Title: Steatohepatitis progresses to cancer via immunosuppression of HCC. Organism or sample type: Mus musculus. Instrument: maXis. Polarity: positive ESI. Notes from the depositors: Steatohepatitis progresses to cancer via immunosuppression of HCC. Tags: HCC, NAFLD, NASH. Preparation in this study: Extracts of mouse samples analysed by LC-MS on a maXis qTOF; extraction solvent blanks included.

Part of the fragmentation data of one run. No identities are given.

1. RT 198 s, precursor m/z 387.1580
```text
pico 180.1022 intens. 100
pico 305.1883 intens. 19
pico 134.0950 intens. 13
pico 303.1719 intens. 13
pico 306.1898 intens. 12
pico 181.1066 intens. 11
pico 304.1736 intens. 10
pico 124.0730 intens. 8
pico 126.0931 intens. 6
pico 120.0816 intens. 6
pico 385.2164 intens. 6
pico 385.1855 intens. 5
pico 385.3357 intens. 5
pico 292.0826 intens. 5
pico 136.1125 intens. 4
pico 182.1161 intens. 4
pico 151.1212 intens. 4
pico 86.0926 intens. 4
```

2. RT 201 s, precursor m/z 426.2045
```text
pico 180.1024 intens. 100
pico 305.1858 intens. 35
pico 424.1896 intens. 11
pico 181.1052 intens. 9
pico 306.1874 intens. 6
pico 138.0929 intens. 4
pico 126.0891 intens. 4
pico 327.1278 intens. 3
pico 120.0799 intens. 2
pico 328.1340 intens. 2
```

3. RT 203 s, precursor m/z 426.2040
```text
pico 180.1020 intens. 100
pico 305.1856 intens. 52
pico 86.0956 intens. 11
pico 138.0923 intens. 9
pico 389.2876 intens. 9
pico 424.1897 intens. 6
pico 306.1841 intens. 6
pico 116.0717 intens. 6
pico 239.1454 intens. 5
pico 181.1054 intens. 5
pico 354.2478 intens. 5
pico 299.1008 intens. 4
pico 325.1278 intens. 4
pico 310.0926 intens. 4
pico 159.0827 intens. 4
pico 179.1258 intens. 4
pico 371.2614 intens. 4
pico 352.1965 intens. 4
```

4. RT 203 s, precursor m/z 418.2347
```text
pico 418.2310 intens. 100
pico 159.0914 intens. 14
pico 215.1399 intens. 14
pico 150.0959 intens. 13
pico 294.1543 intens. 12
pico 120.0793 intens. 10
pico 416.2105 intens. 10
pico 168.1371 intens. 9
pico 86.0951 intens. 9
pico 275.1372 intens. 9
pico 293.1487 intens. 9
pico 235.1031 intens. 8
pico 381.2201 intens. 8
pico 399.9151 intens. 8
pico 412.1600 intens. 8
pico 385.2222 intens. 7
pico 119.0493 intens. 7
pico 197.1302 intens. 7
```

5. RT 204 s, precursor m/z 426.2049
```text
pico 180.1019 intens. 100
pico 181.1046 intens. 20
pico 353.2415 intens. 19
pico 305.1822 intens. 15
pico 120.0807 intens. 15
pico 424.1887 intens. 12
pico 295.1374 intens. 12
pico 87.0529 intens. 10
pico 424.2314 intens. 10
pico 423.2531 intens. 9
pico 110.0688 intens. 9
pico 424.0020 intens. 9
pico 319.1568 intens. 8
pico 200.0293 intens. 8
pico 327.1205 intens. 8
pico 317.1538 intens. 8
pico 371.2492 intens. 8
pico 298.2212 intens. 7
```

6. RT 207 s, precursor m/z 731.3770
```text
pico 731.3785 intens. 100
pico 727.4229 intens. 82
pico 729.3984 intens. 82
pico 665.3231 intens. 65
pico 728.4246 intens. 52
pico 468.2757 intens. 45
pico 318.1632 intens. 30
pico 665.8273 intens. 27
pico 572.2979 intens. 25
pico 546.3321 intens. 25
pico 728.3479 intens. 24
pico 385.2174 intens. 22
pico 367.2237 intens. 22
pico 698.3428 intens. 22
pico 86.0955 intens. 21
pico 203.1406 intens. 20
pico 359.1732 intens. 18
pico 398.1706 intens. 18
```

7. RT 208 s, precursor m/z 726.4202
```text
pico 726.4185 intens. 100
pico 480.2801 intens. 32
pico 337.2217 intens. 31
pico 468.2780 intens. 12
pico 365.2138 intens. 12
pico 155.0794 intens. 11
pico 183.1460 intens. 10
pico 366.2215 intens. 9
pico 217.1351 intens. 8
pico 245.1301 intens. 7
pico 385.2195 intens. 7
pico 473.2055 intens. 7
pico 156.0831 intens. 6
pico 230.1420 intens. 6
pico 500.2831 intens. 6
pico 201.1433 intens. 6
pico 227.1115 intens. 6
pico 600.5714 intens. 6
```

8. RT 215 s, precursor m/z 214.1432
```text
pico 214.1414 intens. 100
pico 116.0701 intens. 48
pico 168.1404 intens. 18
pico 143.9954 intens. 13
pico 84.9586 intens. 12
pico 210.1007 intens. 12
pico 201.1027 intens. 11
pico 99.0837 intens. 9
pico 125.9845 intens. 8
pico 193.0903 intens. 8
pico 162.0625 intens. 7
pico 178.1354 intens. 7
pico 171.0244 intens. 6
pico 179.0967 intens. 6
pico 192.1266 intens. 6
pico 162.0084 intens. 6
pico 177.0263 intens. 6
pico 203.0945 intens. 6
```

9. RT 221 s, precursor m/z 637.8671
```text
pico 637.8678 intens. 100
pico 227.1762 intens. 64
pico 199.1824 intens. 34
pico 326.2424 intens. 25
pico 86.0976 intens. 21
pico 136.0758 intens. 20
pico 175.1173 intens. 16
pico 588.3688 intens. 13
pico 319.1609 intens. 12
pico 344.1830 intens. 11
pico 636.3242 intens. 10
pico 284.1503 intens. 8
pico 233.1323 intens. 7
pico 229.1547 intens. 7
pico 634.3104 intens. 7
pico 212.1028 intens. 6
pico 257.1526 intens. 6
pico 635.8380 intens. 6
```

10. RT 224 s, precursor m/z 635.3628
```text
pico 186.1232 intens. 100
pico 214.1184 intens. 90
pico 635.3657 intens. 75
pico 159.0971 intens. 62
pico 185.1323 intens. 56
pico 285.1449 intens. 52
pico 326.2431 intens. 48
pico 199.1755 intens. 45
pico 529.1812 intens. 41
pico 398.2459 intens. 40
pico 472.2074 intens. 39
pico 314.1353 intens. 37
pico 211.1261 intens. 36
pico 227.1515 intens. 35
pico 539.3240 intens. 33
pico 511.3190 intens. 33
pico 227.1729 intens. 32
pico 169.0984 intens. 31
```

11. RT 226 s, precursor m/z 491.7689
```text
pico 399.7114 intens. 100
pico 86.0940 intens. 50
pico 132.1003 intens. 37
pico 185.1294 intens. 27
pico 157.1324 intens. 27
pico 297.1530 intens. 24
pico 334.1666 intens. 24
pico 490.2492 intens. 22
pico 256.1428 intens. 21
pico 428.2446 intens. 20
pico 400.2105 intens. 18
pico 489.2422 intens. 18
pico 125.0692 intens. 15
pico 371.1696 intens. 14
pico 334.6715 intens. 14
pico 362.1898 intens. 14
pico 411.2237 intens. 14
pico 260.1579 intens. 13
```

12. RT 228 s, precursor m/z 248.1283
```text
pico 248.1253 intens. 100
pico 116.0697 intens. 57
pico 230.1190 intens. 20
pico 226.1249 intens. 16
pico 117.0369 intens. 15
pico 105.0675 intens. 14
pico 122.0246 intens. 14
pico 203.0768 intens. 13
pico 98.0594 intens. 12
pico 155.9781 intens. 12
pico 84.9584 intens. 11
pico 186.9966 intens. 11
pico 169.0177 intens. 10
pico 126.0875 intens. 10
pico 202.1151 intens. 7
pico 183.0882 intens. 6
```
